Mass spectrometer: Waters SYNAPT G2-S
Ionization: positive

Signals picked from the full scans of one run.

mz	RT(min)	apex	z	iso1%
633.109	23.86	2.7e2	-	-
343.992	23.94	6.5e2	-	-
341.353	23.94	6.5e2	-	-
673.334	23.94	5.2e2	-	-
717.364	23.94	4.8e2	-	-
129.103	23.94	3.8e2	-	-
259.283	23.94	3.3e2	-	-
632.111	23.94	3.2e2	-	-
631.119	23.94	3.1e2	-	-
202.181	23.94	2.6e2	-	-
690.199	23.94	2.4e2	-	-
763.229	23.99	6.3e2	-	-
343.015	23.99	4.6e2	-	-
849.440	23.99	3.7e2	-	-
570.595	23.99	3.2e2	-	-
803.254	24.07	1.1e3	-	-
329.195	24.07	3.8e2	-	-
225.158	24.07	3.4e2	-	-
346.310	24.13	8.4e2	-	-
417.032	24.13	5.2e2	-	-
379.191	24.13	4.2e2	-	-
824.755	24.21	4.2e2	-	-
278.108	24.21	4.0e2	-	-
125.083	24.21	2.9e2	-	-
843.675	24.21	2.7e2	-	-
335.108	24.21	2.6e2	-	-
552.632	24.21	2.4e2	-	-
235.077	24.27	3.4e2	-	-
437.202	24.27	3.3e2	-	-
385.290	24.27	2.6e2	-	-
761.385	24.33	4.3e2	-	-
212.165	24.33	3.1e2	-	-
123.055	24.33	2.9e2	-	-
207.149	24.41	3.0e2	-	-
298.347	24.47	4.3e2	-	-
664.467	24.47	4.1e2	-	-
728.232	24.47	3.3e2	-	-
505.102	24.55	3.7e2	-	-
233.162	24.55	3.6e2	-	-
838.231	24.61	5.7e2	-	-
831.684	24.61	2.9e2	-	-
